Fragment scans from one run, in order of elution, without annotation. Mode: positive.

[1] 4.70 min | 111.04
87.005[0.12]
88.005[1.00]
97.010[0.28]

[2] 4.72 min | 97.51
86.007[1.00]
88.953[0.14]
90.948[0.07]
95.012[0.04]

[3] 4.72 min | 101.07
81.020[0.04]
83.050[1.00]
84.089[0.07]
84.912[0.04]
89.002[0.47]
90.001[0.17]
98.008[0.17]
99.007[0.05]
101.071[0.30]

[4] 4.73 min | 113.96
81.996[0.04]
90.948[1.00]
91.002[0.12]
91.058[0.02]
96.081[0.06]
108.959[0.05]
113.964[0.67]

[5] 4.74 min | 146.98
105.954[0.15]
119.086[0.02]
123.964[1.00]
124.015[0.11]
146.980[0.03]

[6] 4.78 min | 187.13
81.070[0.04]
83.086[0.16]
84.960[0.14]
88.022[1.00]
90.948[0.03]
97.992[0.03]
105.935[0.11]
109.102[0.04]
116.952[0.19]
117.960[0.05]
118.943[0.03]
118.968[0.05]
119.975[0.13]
128.950[0.04]
135.945[0.05]
140.997[0.05]
141.983[0.04]
142.068[0.05]
159.007[0.12]
163.909[0.14]
163.940[0.17]
177.018[0.05]
181.951[0.04]
187.126[0.71]

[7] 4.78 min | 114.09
81.997[0.03]
90.948[0.94]
91.002[0.07]
96.081[0.05]
108.959[0.05]
114.092[1.00]

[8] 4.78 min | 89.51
87.005[1.00]
87.506[0.02]

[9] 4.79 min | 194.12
82.934[0.05]
107.049[0.02]
113.964[0.01]
135.044[0.38]
141.970[0.23]
142.978[0.02]
147.957[0.02]
156.957[0.02]
170.973[0.29]
194.117[1.00]

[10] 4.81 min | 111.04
87.005[0.13]
88.005[1.00]
93.070[0.03]
97.010[0.31]

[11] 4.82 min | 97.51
82.998[0.03]
86.007[1.00]
87.945[0.03]
88.953[0.14]
90.948[0.12]
95.012[0.04]

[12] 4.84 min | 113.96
81.996[0.04]
90.948[1.00]
91.001[0.11]
96.081[0.07]
108.958[0.07]
113.964[0.71]

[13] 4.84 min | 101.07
83.050[1.00]
84.089[0.17]
89.002[0.48]
90.001[0.09]
98.008[0.16]
101.072[0.29]

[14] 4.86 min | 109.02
81.070[0.29]
86.007[1.00]
88.953[0.03]
90.971[0.02]

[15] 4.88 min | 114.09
90.948[0.99]
91.002[0.05]
96.081[0.06]
97.065[0.03]
108.958[0.06]
114.092[1.00]

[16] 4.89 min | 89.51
87.005[1.00]
87.506[0.03]

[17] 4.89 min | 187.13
83.086[0.17]
84.960[0.17]
88.022[1.00]
105.048[0.03]
105.935[0.05]
109.101[0.03]
116.952[0.14]
117.960[0.05]
118.968[0.06]
119.975[0.04]
123.946[0.03]
128.118[0.03]
128.951[0.04]
134.962[0.04]
142.068[0.04]
159.008[0.10]
163.908[0.06]
163.940[0.13]
169.105[0.02]
177.018[0.03]
187.126[0.61]

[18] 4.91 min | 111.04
87.005[0.10]
88.005[1.00]
93.070[0.04]
97.010[0.32]

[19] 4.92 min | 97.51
86.007[1.00]
88.953[0.08]
90.948[0.05]

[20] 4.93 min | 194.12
82.934[0.04]
93.080[0.01]
118.955[0.01]
135.044[0.37]
139.936[0.01]
139.946[0.01]
141.970[0.21]
142.978[0.01]
149.061[0.01]
152.962[0.02]
156.958[0.02]
166.086[0.02]
170.914[0.02]
170.973[0.25]
179.094[0.02]
190.160[0.01]
194.118[1.00]

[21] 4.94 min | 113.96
86.060[0.02]
90.948[1.00]
91.002[0.14]
96.081[0.05]
108.958[0.05]
113.964[0.76]

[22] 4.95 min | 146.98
105.954[0.16]
123.965[1.00]
124.015[0.12]
146.980[0.03]

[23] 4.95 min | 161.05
84.960[0.04]
88.022[0.02]
105.034[0.05]
114.971[0.04]
129.028[0.10]
133.065[0.06]
137.987[0.28]
138.033[0.75]
147.038[1.00]
156.044[0.05]

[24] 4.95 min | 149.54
80.946[0.41]
90.904[0.05]
91.055[0.03]
93.034[0.03]
93.071[0.11]
98.956[0.07]
105.034[0.06]
105.963[0.34]
116.966[0.61]
121.029[0.42]
122.020[0.04]
129.028[0.12]
131.049[0.04]
131.952[0.04]
132.964[0.04]
138.033[0.88]
139.982[0.46]
140.951[0.19]
146.974[0.05]
147.039[1.00]

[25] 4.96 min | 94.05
80.035[0.23]
82.014[1.00]
82.995[0.03]
83.015[0.03]
91.002[0.04]
92.000[0.05]

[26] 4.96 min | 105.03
81.034[0.05]
95.050[0.57]
103.055[0.06]
105.034[1.00]

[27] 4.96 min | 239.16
84.960[0.08]
86.097[0.08]
95.086[0.10]
97.102[0.06]
105.034[0.07]
109.102[0.08]
111.092[0.07]
121.110[0.07]
128.119[0.07]
171.027[0.06]
218.190[0.13]
239.162[1.00]

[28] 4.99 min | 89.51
87.005[1.00]
87.506[0.02]

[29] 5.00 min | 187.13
83.086[0.14]
84.960[0.15]
88.022[1.00]
90.948[0.03]
97.992[0.06]
105.935[0.14]
109.102[0.03]
111.044[0.03]
116.002[0.05]
116.952[0.18]
117.960[0.05]
118.968[0.05]
119.975[0.05]
128.118[0.03]
134.013[0.04]
134.963[0.04]
145.954[0.04]
159.007[0.15]
163.908[0.12]
163.940[0.17]
177.019[0.06]
181.950[0.03]
187.127[0.61]

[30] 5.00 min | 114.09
90.948[0.79]
91.002[0.06]
96.081[0.05]
108.958[0.06]
114.092[1.00]

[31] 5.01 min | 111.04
83.050[0.02]
87.005[0.13]
88.005[1.00]
93.070[0.03]
96.010[0.02]
97.010[0.44]

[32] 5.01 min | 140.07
80.946[0.06]
88.953[0.01]
96.079[0.01]
98.956[0.02]
105.034[0.01]
111.969[0.06]
114.089[0.03]
116.966[0.12]
116.973[0.03]
138.033[0.09]
140.068[1.00]

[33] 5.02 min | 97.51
86.007[1.00]
88.953[0.08]
90.948[0.16]

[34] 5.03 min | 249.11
109.101[0.05]
150.068[0.30]
160.125[0.06]
161.096[0.94]
204.175[0.06]
218.191[0.23]
240.205[0.05]
249.110[1.00]

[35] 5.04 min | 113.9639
90.948[1.00]
91.001[0.10]
96.081[0.05]
108.959[0.02]
113.964[0.65]

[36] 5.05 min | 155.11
81.070[0.02]
83.086[0.65]
90.948[0.10]
93.071[0.03]
95.086[0.04]
109.102[0.03]
113.964[1.00]
131.974[0.21]
155.107[0.02]

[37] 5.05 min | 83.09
80.035[0.07]
83.086[1.00]

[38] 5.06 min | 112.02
88.005[0.07]
88.953[0.12]
89.002[1.00]
98.008[0.32]

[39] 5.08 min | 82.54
80.035[1.00]
80.593[0.16]

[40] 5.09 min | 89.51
87.005[1.00]

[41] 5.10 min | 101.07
83.050[1.00]
84.089[0.06]
89.002[0.61]
90.001[0.11]
98.008[0.33]
101.071[0.52]

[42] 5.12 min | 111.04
87.005[0.09]
88.005[1.00]
93.070[0.03]
97.010[0.30]

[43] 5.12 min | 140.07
80.946[0.06]
88.953[0.01]
96.079[0.01]
98.956[0.02]
98.962[0.01]
111.969[0.06]
114.089[0.04]
116.966[0.15]
116.973[0.04]
138.033[0.03]
140.068[1.00]

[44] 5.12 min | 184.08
101.950[0.09]
105.034[0.83]
106.037[1.00]
113.964[0.11]
114.966[0.07]
119.961[0.05]
142.961[0.02]

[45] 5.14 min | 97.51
86.007[1.00]
88.953[0.08]
90.948[0.05]
95.012[0.05]

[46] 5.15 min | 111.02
87.005[0.13]
88.005[1.00]
93.070[0.02]
97.010[0.32]

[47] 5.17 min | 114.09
81.996[0.02]
90.948[0.78]
91.002[0.08]
91.058[0.02]
96.081[0.05]
108.959[0.04]
114.092[1.00]

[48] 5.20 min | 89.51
87.005[1.00]
87.506[0.03]

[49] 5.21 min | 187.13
83.086[0.14]
84.960[0.17]
88.022[1.00]
105.048[0.03]
105.935[0.04]
109.101[0.04]
116.952[0.22]
117.960[0.10]
118.967[0.10]
119.976[0.03]
128.951[0.05]
135.945[0.05]
142.069[0.06]
145.102[0.04]
159.008[0.09]
163.909[0.12]
163.940[0.12]
177.018[0.04]
181.951[0.03]
187.126[0.60]

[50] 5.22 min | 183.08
90.948[0.02]
97.969[0.02]
105.034[1.00]
113.964[0.38]
131.974[0.06]
141.959[0.13]
155.975[0.03]
159.969[0.07]
183.080[0.27]

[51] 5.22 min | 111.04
87.005[0.07]
88.005[1.00]
93.070[0.04]
97.010[0.35]

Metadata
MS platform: Q Exactive
Study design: Streptomyces albus J1074 was grown on ISP2 agar for 6 days and extracted with butanol and methanol. An uninoculated ISP2 agar extract serves as the medium blank for metabolite profiling.
Preparation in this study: Grown on ISP2 agar 6 days; extracted with butanol or methanol; Q Exactive LC-MS/MS.
Sample: strain: J1074; time: 6 days; medium: ISP2 agar; run type: medium control
Study: Streptomyces albus J1074
MassIVE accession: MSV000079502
